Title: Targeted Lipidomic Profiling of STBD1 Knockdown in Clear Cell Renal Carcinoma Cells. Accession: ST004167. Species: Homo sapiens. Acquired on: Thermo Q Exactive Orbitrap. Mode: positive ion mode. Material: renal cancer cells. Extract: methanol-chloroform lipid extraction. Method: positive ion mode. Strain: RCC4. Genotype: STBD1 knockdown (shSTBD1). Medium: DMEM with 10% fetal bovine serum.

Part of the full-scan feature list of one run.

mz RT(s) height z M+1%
480.3086 1010 6.8e5 1 33
702.5430 1010 6.7e5 1 31
960.8962 1010 5.5e5 - -
968.0007 1010 5.4e5 1 57
822.7903 1010 4.6e5 1 55
925.7628 1010 4.4e5 1 68
849.8090 1010 4.1e5 - -
848.8054 1010 3.9e5 - -
339.2894 1010 3.7e5 - -
967.7467 1010 2.3e5 - -
279.2318 1010 2.3e5 - -
327.2530 1010 2.2e5 - -
1001.9294 1010 2.2e5 - -
300.1444 1010 2.1e5 - -
502.3167 1010 1.9e5 1 46
1000.9244 1010 1.8e5 - -
1020.8958 1010 1.6e5 - -
728.5586 1010 1.4e5 - -
584.4732 1010 1.3e5 - -
791.8101 1010 1.2e5 - -
255.2318 1010 1.1e5 - -
223.1690 1010 8.1e4 - -
408.3683 1010 7.9e4 - -
1771.5752 1012 8.9e5 - -
899.7457 1012 6.5e5 1 71
895.8480 1012 5.9e5 - -
313.2735 1012 5.3e5 1 17
219.7006 1012 4.4e5 - -
549.5242 1012 4.2e5 - -
994.8801 1012 3.6e5 1 43
965.8699 1012 3.3e5 - -
909.8623 1012 3.0e5 - -
873.7293 1012 2.3e5 - -
424.3632 1012 2.2e5 - -
1014.9409 1012 2.0e5 - -
895.8099 1012 1.8e5 - -
796.7770 1012 1.6e5 - -
416.2150 1012 1.4e5 - -
496.4211 1012 1.3e5 - -
977.7783 1012 1.3e5 - -
342.3083 1012 1.2e5 - -
246.2425 1012 9.4e4 - -
766.5817 1012 8.1e4 - -
943.8096 1014 2.4e5 1 67
964.8688 1014 1.8e5 - -
271.2266 1014 1.2e5 - -
230.2479 1014 1.1e5 - -
874.8226 1014 1.1e5 - -
241.2159 1014 8.9e4 - -
237.1849 1014 7.3e4 - -
961.8194 1015 5.4e5 1 60
917.7940 1015 5.2e5 1 57
987.8350 1015 3.9e5 1 74
1040.9556 1015 9.3e4 - -
949.8200 1017 4.1e5 1 51
1013.8510 1017 3.4e5 1 67
482.4057 1017 2.1e5 - -
1039.8666 1017 1.2e5 - -
760.5853 1017 8.7e4 - -
718.7382 1017 8.5e4 - -
570.5476 1017 5.8e4 - -
267.2316 1017 4.9e4 - -
278.8931 1017 4.3e4 - -
591.5704 1018 9.5e5 1 46
871.7728 1018 7.8e5 1 58
1034.9109 1018 6.3e5 1 75
920.9010 1018 5.2e5 - -
970.8794 1018 5.0e5 1 66
593.5505 1018 2.9e5 1 36
591.5350 1018 2.9e5 1 62
565.5194 1018 1.6e5 - -
926.8541 1018 1.6e5 1 63
1060.9273 1018 1.5e5 - -
952.8700 1018 1.2e5 - -
556.3400 1018 9.4e4 - -
887.7460 1018 6.4e4 - -
407.3333 1018 5.5e4 - -
377.3261 1018 4.9e4 - -
263.2366 1018 4.1e4 - -
893.7947 1020 3.2e5 1 68
523.4724 1020 1.8e5 1 42
996.8941 1020 1.2e5 - -
566.5225 1020 1.0e5 - -
267.1955 1020 8.4e4 - -
975.8354 1020 6.4e4 - -
298.2459 1020 5.0e4 - -
226.1801 1020 4.9e4 - -
239.2003 1020 3.6e4 - -
362.9262 1021 4.5e4 - -
344.3160 1021 3.5e4 - -
1002.9433 1023 4.9e5 1 70
914.8535 1023 4.8e5 1 62
919.8095 1023 1.7e5 - -
1028.9575 1023 1.6e5 - -
1022.9109 1023 8.8e4 1 74
229.1434 1023 4.8e4 - -
228.2323 1023 4.6e4 - -
666.5075 1023 3.3e4 - -
976.9262 1025 9.0e5 1 75
1016.9578 1025 7.2e5 1 70
